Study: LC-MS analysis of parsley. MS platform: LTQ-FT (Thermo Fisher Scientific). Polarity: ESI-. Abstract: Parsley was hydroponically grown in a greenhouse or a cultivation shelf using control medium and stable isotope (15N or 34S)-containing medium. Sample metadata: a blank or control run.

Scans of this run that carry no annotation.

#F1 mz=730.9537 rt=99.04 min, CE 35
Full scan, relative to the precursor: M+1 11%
mzs: [381.1880, 481.0589, 541.6818, 642.7426, 645.8378, 669.5361, 710.9684, 712.2341, 712.9952, 715.7818]
intensities: [466, 388, 329, 353, 487, 483, 535, 999, 787, 451]

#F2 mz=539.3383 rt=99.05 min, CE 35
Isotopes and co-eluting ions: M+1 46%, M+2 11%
mzs: [236.9700, 293.2433, 367.1627, 471.3393, 477.5140, 479.3634, 481.2903, 495.2936, 520.4779, 521.4053]
intensities: [48, 999, 47, 42, 47, 65, 79, 94, 98, 374]

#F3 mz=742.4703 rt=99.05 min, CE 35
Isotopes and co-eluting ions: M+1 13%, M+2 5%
mzs: [277.3469, 412.2702, 505.3312, 506.2878, 697.6105, 698.7250, 723.6532, 724.5541]
intensities: [127, 897, 999, 411, 66, 48, 44, 166]

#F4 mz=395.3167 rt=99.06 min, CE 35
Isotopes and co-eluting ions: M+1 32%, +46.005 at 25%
mzs: [291.3249, 333.3956, 335.3512, 339.3095, 349.2615, 351.2538, 367.3415, 375.2409, 377.3487]
intensities: [47, 133, 164, 129, 69, 225, 160, 41, 999]

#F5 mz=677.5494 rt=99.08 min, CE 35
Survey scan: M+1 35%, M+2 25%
mzs: [421.1912, 589.8467, 615.6157, 619.4094, 631.5898, 633.6115, 641.5497, 643.1827, 658.9504, 659.6400]
intensities: [92, 208, 699, 209, 185, 527, 158, 122, 514, 999]

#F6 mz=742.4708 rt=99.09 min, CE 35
mzs: [277.2227, 411.6748, 412.3641, 505.2761, 506.3692, 724.4814]
intensities: [116, 91, 688, 999, 426, 111]

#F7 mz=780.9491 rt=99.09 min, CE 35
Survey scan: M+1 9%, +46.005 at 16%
mzs: [331.0703, 692.7210, 734.6268, 736.4918, 762.5956, 763.6685]
intensities: [47, 42, 49, 162, 999, 66]

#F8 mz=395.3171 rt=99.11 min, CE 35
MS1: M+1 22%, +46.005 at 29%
mzs: [279.3110, 321.2740, 333.2488, 337.3671, 339.3975, 353.3530, 367.3626, 377.3497]
intensities: [40, 59, 127, 120, 147, 165, 243, 999]

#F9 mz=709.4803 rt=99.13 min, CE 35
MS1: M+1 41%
mzs: [279.2238, 280.2394, 447.3709, 691.1448, 691.9033]
intensities: [999, 296, 125, 48, 48]

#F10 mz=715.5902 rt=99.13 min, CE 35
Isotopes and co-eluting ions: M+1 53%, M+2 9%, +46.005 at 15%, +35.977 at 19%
mzs: [461.4789, 479.3161, 699.6255]
intensities: [401, 54, 999]

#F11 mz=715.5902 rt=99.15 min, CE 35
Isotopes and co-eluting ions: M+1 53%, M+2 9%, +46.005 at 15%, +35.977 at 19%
mzs: [461.3765, 462.3564, 670.5457, 699.7068, 700.6584]
intensities: [269, 303, 58, 443, 999]

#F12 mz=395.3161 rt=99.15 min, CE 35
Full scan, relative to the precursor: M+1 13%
mzs: [333.2524, 337.3354, 339.3323, 349.3826, 351.3466, 353.3762, 367.4089, 377.2870]
intensities: [96, 126, 150, 103, 324, 133, 168, 999]

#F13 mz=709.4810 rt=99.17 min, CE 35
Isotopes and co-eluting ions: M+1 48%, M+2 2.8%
mzs: [279.2720, 280.2922, 447.2846, 691.4444]
intensities: [999, 295, 201, 60]

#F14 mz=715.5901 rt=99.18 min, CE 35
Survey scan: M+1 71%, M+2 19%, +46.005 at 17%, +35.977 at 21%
mzs: [461.3141, 699.6033]
intensities: [439, 999]

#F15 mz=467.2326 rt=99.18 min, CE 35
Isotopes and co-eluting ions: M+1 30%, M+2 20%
mzs: [405.4454, 423.4285, 449.2496, 450.2447]
intensities: [64, 50, 999, 195]

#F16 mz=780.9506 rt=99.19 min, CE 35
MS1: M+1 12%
mzs: [607.1848, 704.8184, 736.5476, 737.2787, 762.4947, 763.5308]
intensities: [43, 43, 79, 51, 999, 51]

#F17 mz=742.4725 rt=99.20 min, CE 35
mzs: [277.1876, 412.1957, 505.2735, 506.4196, 697.5521, 698.7493, 724.5283]
intensities: [118, 846, 999, 430, 53, 43, 87]

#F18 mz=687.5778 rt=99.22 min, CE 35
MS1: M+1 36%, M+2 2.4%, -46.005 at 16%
mzs: [642.6354, 670.3456]
intensities: [999, 57]

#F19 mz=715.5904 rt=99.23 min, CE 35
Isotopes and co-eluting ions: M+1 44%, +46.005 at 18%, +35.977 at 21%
mzs: [461.2849, 669.3644, 699.5870]
intensities: [432, 52, 999]

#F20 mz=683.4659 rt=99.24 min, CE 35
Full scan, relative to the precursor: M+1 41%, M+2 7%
mzs: [253.3075, 255.3000, 277.2334, 279.2077, 423.3849, 623.2930, 637.2945, 639.3453, 664.4108, 665.4641]
intensities: [102, 346, 999, 227, 125, 148, 229, 102, 81, 290]

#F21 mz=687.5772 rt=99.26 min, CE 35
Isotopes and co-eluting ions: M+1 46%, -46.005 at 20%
mzs: [642.5316, 670.2285, 671.6149]
intensities: [999, 102, 99]

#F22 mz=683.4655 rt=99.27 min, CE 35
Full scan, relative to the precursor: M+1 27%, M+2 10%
mzs: [255.1857, 277.2665, 423.0852, 499.1489, 554.9575, 636.8723, 639.5596, 663.0375, 664.6652, 665.5458]
intensities: [326, 999, 98, 94, 61, 92, 67, 72, 175, 228]

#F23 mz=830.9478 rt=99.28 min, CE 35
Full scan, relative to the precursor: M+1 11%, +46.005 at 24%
mzs: [331.2055, 431.0658, 577.5382, 581.1287, 770.6000, 776.7798, 784.4857, 787.7016, 811.2473, 815.4875]
intensities: [447, 582, 999, 568, 516, 459, 704, 624, 525, 878]

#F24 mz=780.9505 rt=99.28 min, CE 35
mzs: [281.1152, 381.1401, 650.7959, 720.6055, 736.7382, 737.5567, 762.5533, 763.5522]
intensities: [75, 41, 65, 59, 72, 85, 999, 116]

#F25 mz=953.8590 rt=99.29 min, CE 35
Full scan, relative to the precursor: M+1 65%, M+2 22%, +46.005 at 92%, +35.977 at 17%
mzs: [699.6663, 937.9272]
intensities: [900, 999]

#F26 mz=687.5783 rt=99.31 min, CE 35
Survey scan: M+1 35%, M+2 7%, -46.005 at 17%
mzs: [641.6371, 669.3762]
intensities: [999, 48]

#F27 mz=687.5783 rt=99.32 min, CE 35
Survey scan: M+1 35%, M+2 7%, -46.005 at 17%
mzs: [642.1678, 642.8333, 669.6576, 670.5345]
intensities: [311, 999, 67, 50]

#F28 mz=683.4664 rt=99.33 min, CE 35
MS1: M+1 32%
mzs: [253.1453, 277.3240, 279.3017, 423.1347, 638.6473, 647.4372, 663.7927, 664.9555, 665.6469, 668.3003]
intensities: [141, 999, 153, 164, 84, 77, 68, 92, 209, 52]

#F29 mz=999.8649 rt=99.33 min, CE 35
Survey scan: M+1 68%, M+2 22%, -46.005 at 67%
mzs: [499.5520, 669.2767, 679.6619, 725.5466, 787.3120, 941.5607, 945.5137, 979.9435, 981.6628, 982.6279]
intensities: [96, 694, 137, 135, 105, 224, 125, 213, 999, 290]

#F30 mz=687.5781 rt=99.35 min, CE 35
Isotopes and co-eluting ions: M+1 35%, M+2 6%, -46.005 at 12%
mzs: [627.0262, 641.6738, 669.3074]
intensities: [49, 999, 51]

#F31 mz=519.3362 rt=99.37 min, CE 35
mzs: [265.0848, 475.3145, 476.4008, 501.3931, 502.4426, 503.3359, 504.3934]
intensities: [97, 303, 102, 999, 227, 358, 133]

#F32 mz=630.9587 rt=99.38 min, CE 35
mzs: [280.9650, 381.0290, 533.5076, 551.4276, 584.4937, 585.7064, 594.3795, 602.8851, 612.1542, 613.2762]
intensities: [219, 322, 310, 640, 241, 480, 307, 225, 999, 755]

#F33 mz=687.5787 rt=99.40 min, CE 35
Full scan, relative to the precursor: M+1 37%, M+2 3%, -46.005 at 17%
mzs: [641.6076, 669.4120]
intensities: [999, 42]

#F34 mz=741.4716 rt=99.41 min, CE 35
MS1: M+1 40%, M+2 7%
mzs: [277.3305, 505.3481, 697.7791]
intensities: [104, 999, 41]

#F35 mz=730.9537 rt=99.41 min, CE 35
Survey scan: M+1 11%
mzs: [281.0898, 331.0452, 381.1249, 430.9562, 684.0048, 685.2123, 687.6784, 712.6393, 713.5330, 715.4719]
intensities: [959, 335, 402, 368, 475, 384, 407, 815, 999, 639]

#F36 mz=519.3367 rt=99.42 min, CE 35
mzs: [265.0427, 475.3779, 476.3995, 501.3568, 502.4075, 503.3687, 504.3897]
intensities: [145, 408, 136, 999, 345, 386, 135]

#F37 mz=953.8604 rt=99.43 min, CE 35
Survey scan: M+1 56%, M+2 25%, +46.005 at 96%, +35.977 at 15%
mzs: [698.9893, 699.6086, 937.9013]
intensities: [75, 840, 999]

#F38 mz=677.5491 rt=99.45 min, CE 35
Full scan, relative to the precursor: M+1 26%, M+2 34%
mzs: [563.6284, 605.1432, 615.7746, 617.7886, 631.5482, 632.4368, 633.6448, 641.6608, 658.7903, 659.5176]
intensities: [91, 110, 406, 100, 202, 108, 456, 122, 126, 999]

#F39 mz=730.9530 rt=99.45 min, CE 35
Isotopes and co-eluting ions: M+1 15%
mzs: [281.0948, 331.0039, 380.9030, 431.1337, 575.2993, 687.7581, 710.8646, 712.6198, 713.4342, 714.5266]
intensities: [669, 658, 429, 192, 200, 429, 217, 514, 999, 276]

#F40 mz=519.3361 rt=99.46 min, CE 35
mzs: [265.1346, 475.3616, 476.5289, 501.3628, 502.5057, 503.4565, 504.4244]
intensities: [128, 406, 91, 999, 382, 359, 204]

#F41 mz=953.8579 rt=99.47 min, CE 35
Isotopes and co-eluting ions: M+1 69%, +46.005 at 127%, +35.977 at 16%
mzs: [699.5811, 937.9576]
intensities: [718, 999]

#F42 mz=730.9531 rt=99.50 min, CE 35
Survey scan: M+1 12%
mzs: [331.0648, 410.9366, 481.0377, 531.0342, 583.3323, 592.7060, 685.2006, 710.8591, 712.3087, 713.5399]
intensities: [227, 172, 193, 219, 186, 196, 196, 302, 381, 999]

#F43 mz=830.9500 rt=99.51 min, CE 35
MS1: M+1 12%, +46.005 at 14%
mzs: [551.9162, 577.5857, 581.1414, 630.9253, 663.7339, 770.4097, 786.6332, 787.6094, 813.7585, 815.6010]
intensities: [491, 434, 779, 447, 451, 479, 999, 807, 953, 997]

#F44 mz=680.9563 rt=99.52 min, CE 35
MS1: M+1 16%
mzs: [380.9128, 592.5894, 618.8791, 620.7017, 634.4288, 637.0848, 642.1724, 644.3178, 662.5765, 663.5376]
intensities: [201, 99, 118, 418, 101, 285, 106, 144, 999, 186]

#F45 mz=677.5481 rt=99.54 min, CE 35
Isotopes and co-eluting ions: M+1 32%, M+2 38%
mzs: [519.6765, 609.3864, 614.9966, 615.7967, 619.5703, 623.5866, 631.7670, 633.5458, 641.4917, 659.5568]
intensities: [78, 112, 122, 428, 80, 75, 102, 405, 81, 999]

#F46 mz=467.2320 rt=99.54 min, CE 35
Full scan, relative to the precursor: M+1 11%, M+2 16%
mzs: [423.4933, 449.3146, 450.2695]
intensities: [47, 999, 206]

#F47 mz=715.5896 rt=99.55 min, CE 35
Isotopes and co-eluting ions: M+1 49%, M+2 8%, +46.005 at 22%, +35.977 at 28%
mzs: [461.4442, 462.3723, 699.5463, 700.6956]
intensities: [290, 227, 318, 999]

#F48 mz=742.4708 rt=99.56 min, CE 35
mzs: [277.3036, 412.2970, 505.2523, 506.2947, 697.5264, 724.3447]
intensities: [109, 999, 889, 492, 61, 130]

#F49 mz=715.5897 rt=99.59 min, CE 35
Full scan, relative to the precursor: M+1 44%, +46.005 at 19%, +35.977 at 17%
mzs: [461.3091, 699.6354]
intensities: [467, 999]

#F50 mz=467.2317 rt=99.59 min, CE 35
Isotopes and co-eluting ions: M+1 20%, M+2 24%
mzs: [449.2805, 450.2585, 451.3566]
intensities: [999, 187, 41]

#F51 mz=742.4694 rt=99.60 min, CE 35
mzs: [277.2318, 278.3406, 412.2501, 505.2523, 506.2667, 698.5021, 723.4213, 724.5850]
intensities: [144, 62, 977, 999, 306, 43, 80, 128]

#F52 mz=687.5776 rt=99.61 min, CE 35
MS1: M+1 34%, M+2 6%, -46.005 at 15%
mzs: [433.4819, 615.6232, 617.3606, 627.8106, 631.4197, 643.5093, 645.7396, 669.1807, 671.5830, 673.9698]
intensities: [54, 72, 74, 82, 51, 999, 48, 95, 121, 68]

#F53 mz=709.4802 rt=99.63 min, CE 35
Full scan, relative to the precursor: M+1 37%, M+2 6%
mzs: [279.2272, 280.3334, 447.2653, 691.1999]
intensities: [999, 211, 108, 50]

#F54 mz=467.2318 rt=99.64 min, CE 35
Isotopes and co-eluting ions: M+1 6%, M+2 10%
mzs: [449.2964, 450.3146, 451.2803]
intensities: [999, 222, 40]

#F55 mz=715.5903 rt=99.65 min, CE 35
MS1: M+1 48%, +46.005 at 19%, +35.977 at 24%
mzs: [461.3914, 462.4608, 698.5487, 699.5911, 700.6931]
intensities: [263, 307, 43, 316, 999]

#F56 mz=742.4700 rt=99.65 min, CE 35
mzs: [277.2772, 412.2899, 505.2469, 506.3434, 697.6574, 723.7181, 724.6517]
intensities: [101, 999, 966, 282, 42, 90, 90]

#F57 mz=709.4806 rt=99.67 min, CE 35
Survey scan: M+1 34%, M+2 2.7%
mzs: [279.2646, 280.2530, 447.2484, 691.6975]
intensities: [999, 223, 135, 91]

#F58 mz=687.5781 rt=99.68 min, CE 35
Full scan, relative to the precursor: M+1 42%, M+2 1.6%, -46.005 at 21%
mzs: [641.9673, 642.7143, 644.1348]
intensities: [160, 999, 49]

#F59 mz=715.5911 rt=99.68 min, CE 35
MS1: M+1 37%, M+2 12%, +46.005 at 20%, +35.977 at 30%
mzs: [461.3636, 699.6129]
intensities: [441, 999]

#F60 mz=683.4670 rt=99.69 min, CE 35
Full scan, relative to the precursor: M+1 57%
mzs: [253.2966, 255.3207, 277.3166, 279.2395, 423.0627, 622.9818, 624.6800, 647.1362, 664.6431, 665.5869]
intensities: [138, 454, 999, 192, 145, 89, 103, 132, 92, 346]

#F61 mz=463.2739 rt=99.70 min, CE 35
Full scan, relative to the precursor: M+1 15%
mzs: [208.9907, 403.2808, 419.3232, 444.8407, 445.4946, 446.2920, 447.2912, 448.3840]
intensities: [116, 79, 79, 131, 397, 190, 999, 330]

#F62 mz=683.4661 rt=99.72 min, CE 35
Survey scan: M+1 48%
mzs: [279.1537, 421.4250, 423.2531, 551.2711, 553.3967, 595.5401, 623.1787, 626.8851, 664.5713, 665.3111]
intensities: [597, 170, 540, 248, 230, 416, 351, 238, 615, 999]

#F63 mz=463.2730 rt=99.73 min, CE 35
mzs: [209.0198, 403.4536, 419.3911, 445.3912, 446.4823, 447.3591, 448.3125]
intensities: [119, 90, 59, 525, 212, 999, 330]

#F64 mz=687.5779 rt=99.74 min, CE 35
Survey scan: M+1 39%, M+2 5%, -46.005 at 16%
mzs: [543.1694, 605.3345, 629.4334, 643.6091, 645.5931, 653.3249, 657.2867, 669.1068, 671.4785, 672.0809]
intensities: [45, 46, 102, 999, 115, 112, 55, 86, 276, 52]

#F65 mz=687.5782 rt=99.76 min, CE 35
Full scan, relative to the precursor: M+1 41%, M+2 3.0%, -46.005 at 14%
mzs: [641.5987]
intensities: [999]

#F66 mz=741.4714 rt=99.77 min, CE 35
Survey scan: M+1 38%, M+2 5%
mzs: [277.2043, 505.2807, 723.4247]
intensities: [107, 999, 52]

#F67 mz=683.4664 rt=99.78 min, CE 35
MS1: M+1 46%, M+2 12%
mzs: [255.3050, 277.3289, 279.3151, 423.5128, 639.2935, 647.0228, 664.2702, 665.2765, 666.2543, 667.4922]
intensities: [401, 999, 248, 108, 138, 72, 57, 357, 74, 61]

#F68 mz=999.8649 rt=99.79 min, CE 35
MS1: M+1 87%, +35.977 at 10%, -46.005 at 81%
mzs: [525.4272, 637.1232, 668.6699, 716.0554, 793.4297, 897.7866, 920.0862, 972.1279, 981.4189, 982.6096]
intensities: [99, 162, 352, 150, 132, 149, 123, 149, 999, 292]

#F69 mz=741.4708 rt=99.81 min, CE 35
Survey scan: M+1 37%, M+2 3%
mzs: [277.1725, 505.3102, 722.7801]
intensities: [117, 999, 40]

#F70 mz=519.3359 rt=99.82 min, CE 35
mzs: [265.0673, 475.3616, 476.4059, 501.4059, 502.3918, 503.3587, 504.4435]
intensities: [151, 294, 85, 999, 334, 407, 125]

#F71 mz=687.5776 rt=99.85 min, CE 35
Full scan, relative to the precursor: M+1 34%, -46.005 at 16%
mzs: [641.7360, 669.1848]
intensities: [999, 46]

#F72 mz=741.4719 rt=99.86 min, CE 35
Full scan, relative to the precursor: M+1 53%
mzs: [277.2654, 505.2627]
intensities: [107, 999]

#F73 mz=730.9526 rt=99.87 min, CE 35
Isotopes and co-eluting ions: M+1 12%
mzs: [331.0845, 380.9228, 430.9034, 469.2419, 684.3727, 711.1848, 712.3989, 713.3499, 714.6740, 715.6521]
intensities: [266, 296, 653, 443, 328, 294, 999, 899, 412, 221]

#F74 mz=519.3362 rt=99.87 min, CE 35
mzs: [265.1207, 475.3395, 476.3613, 501.3796, 502.4062, 503.3781, 504.4235]
intensities: [107, 355, 111, 999, 276, 351, 108]

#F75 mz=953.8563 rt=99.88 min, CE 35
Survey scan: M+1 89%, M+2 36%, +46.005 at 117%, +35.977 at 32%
mzs: [699.6592, 937.8079]
intensities: [774, 999]

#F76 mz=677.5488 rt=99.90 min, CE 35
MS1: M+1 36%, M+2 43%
mzs: [440.3524, 613.5609, 615.6892, 619.6252, 631.7427, 633.0898, 633.7990, 641.3922, 658.9548, 659.7545]
intensities: [120, 159, 361, 182, 224, 407, 578, 198, 416, 999]

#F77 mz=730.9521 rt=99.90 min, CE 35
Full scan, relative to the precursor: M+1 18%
mzs: [269.0836, 281.0893, 331.0037, 669.9824, 687.0730, 710.9607, 712.4397, 713.4785, 714.8981, 715.8127]
intensities: [227, 265, 355, 219, 386, 518, 999, 881, 262, 338]

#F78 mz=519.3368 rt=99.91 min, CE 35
mzs: [265.0076, 265.9584, 475.3178, 476.4458, 477.3670, 501.3688, 502.3630, 503.3492, 504.4370]
intensities: [156, 44, 365, 109, 42, 999, 337, 402, 151]

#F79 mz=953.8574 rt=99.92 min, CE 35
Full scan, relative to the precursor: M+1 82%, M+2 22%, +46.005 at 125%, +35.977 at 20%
mzs: [699.7238, 937.9113]
intensities: [842, 999]

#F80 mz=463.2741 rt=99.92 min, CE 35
mzs: [208.9477, 403.3966, 419.5015, 444.7213, 445.3580, 447.3228, 448.2908]
intensities: [118, 73, 111, 74, 587, 999, 299]

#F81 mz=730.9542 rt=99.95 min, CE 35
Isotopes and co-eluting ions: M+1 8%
mzs: [281.1353, 431.0046, 481.0899, 670.7417, 684.2903, 694.2692, 711.0286, 712.6295, 713.5856, 714.6975]
intensities: [626, 215, 233, 226, 246, 201, 234, 999, 844, 255]

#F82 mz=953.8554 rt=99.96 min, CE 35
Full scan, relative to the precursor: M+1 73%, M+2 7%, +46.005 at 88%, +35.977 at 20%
mzs: [699.0685, 699.6931, 937.9721]
intensities: [55, 725, 999]

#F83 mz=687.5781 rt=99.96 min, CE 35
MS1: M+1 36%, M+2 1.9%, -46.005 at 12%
mzs: [507.5018, 627.6644, 629.3663, 642.9173, 643.6906, 645.6462, 653.0640, 669.0620, 671.5993, 673.4088]
intensities: [55, 62, 103, 134, 999, 178, 62, 114, 306, 83]

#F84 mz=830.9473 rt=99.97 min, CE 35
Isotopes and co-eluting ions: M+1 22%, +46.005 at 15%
mzs: [431.2424, 577.4008, 580.9669, 631.2055, 784.5651, 786.5695, 787.6718, 813.3027, 813.9911, 815.5839]
intensities: [360, 622, 276, 237, 583, 229, 288, 216, 240, 999]

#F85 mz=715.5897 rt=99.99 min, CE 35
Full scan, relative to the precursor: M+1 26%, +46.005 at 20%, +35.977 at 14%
mzs: [461.3417, 462.3631, 670.4048, 698.9261, 699.7560, 700.6551]
intensities: [299, 335, 60, 68, 374, 999]

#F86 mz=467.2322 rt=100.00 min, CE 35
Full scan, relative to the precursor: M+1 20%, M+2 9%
mzs: [448.7472, 449.3627, 450.3559]
intensities: [77, 999, 233]

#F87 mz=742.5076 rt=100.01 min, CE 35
mzs: [412.2598, 505.3189, 506.2900, 723.6299, 724.7463]
intensities: [999, 660, 296, 50, 111]

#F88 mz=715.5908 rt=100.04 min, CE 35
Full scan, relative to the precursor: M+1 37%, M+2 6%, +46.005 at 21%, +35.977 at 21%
mzs: [461.3835, 699.6636]
intensities: [403, 999]

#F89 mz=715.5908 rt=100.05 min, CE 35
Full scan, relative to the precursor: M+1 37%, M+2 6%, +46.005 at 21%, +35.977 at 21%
mzs: [461.4183, 462.4372, 698.7060, 699.5893, 700.6248]
intensities: [320, 283, 46, 469, 999]

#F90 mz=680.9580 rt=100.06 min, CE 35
mzs: [281.0579, 380.9831, 576.8181, 604.5618, 618.8380, 620.8024, 634.2511, 636.4905, 662.6445, 663.6701]
intensities: [161, 185, 117, 140, 227, 203, 170, 266, 999, 526]

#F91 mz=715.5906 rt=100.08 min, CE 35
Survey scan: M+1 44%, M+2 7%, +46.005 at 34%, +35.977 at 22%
mzs: [461.4838, 699.6254]
intensities: [368, 999]

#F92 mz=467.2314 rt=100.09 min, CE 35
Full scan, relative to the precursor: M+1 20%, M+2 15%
mzs: [449.3014, 450.3016]
intensities: [999, 199]

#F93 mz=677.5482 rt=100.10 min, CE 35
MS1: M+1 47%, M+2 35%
mzs: [563.4400, 617.6780, 619.2543, 621.0064, 633.5425, 634.8362, 635.6639, 643.2111, 660.6006, 661.6939]
intensities: [146, 186, 111, 108, 159, 260, 168, 113, 318, 999]

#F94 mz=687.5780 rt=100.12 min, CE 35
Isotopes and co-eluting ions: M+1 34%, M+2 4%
mzs: [641.5279, 642.7084, 670.1258]
intensities: [194, 999, 44]

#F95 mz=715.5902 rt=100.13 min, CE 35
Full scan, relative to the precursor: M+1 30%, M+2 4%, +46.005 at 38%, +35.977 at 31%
mzs: [461.3806, 699.6288]
intensities: [437, 999]

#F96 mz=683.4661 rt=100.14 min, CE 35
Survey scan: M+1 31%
mzs: [253.3209, 277.2864, 281.2518, 423.2390, 465.5555, 639.5992, 656.0793, 664.8669, 665.5739, 668.5829]
intensities: [78, 999, 41, 176, 46, 69, 43, 315, 232, 56]

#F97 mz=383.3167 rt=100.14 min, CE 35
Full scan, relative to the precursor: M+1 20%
mzs: [337.3779, 339.3015, 365.3756]
intensities: [96, 104, 999]

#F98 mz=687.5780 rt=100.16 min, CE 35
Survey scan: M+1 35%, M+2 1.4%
mzs: [641.7914, 642.6561, 670.3538, 671.5297]
intensities: [497, 999, 40, 41]

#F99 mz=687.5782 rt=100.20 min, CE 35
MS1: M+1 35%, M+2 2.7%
mzs: [641.6163]
intensities: [999]

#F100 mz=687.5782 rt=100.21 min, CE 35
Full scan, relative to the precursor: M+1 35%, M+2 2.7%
mzs: [641.7953, 642.6740, 644.1664, 671.0558]
intensities: [384, 999, 72, 76]
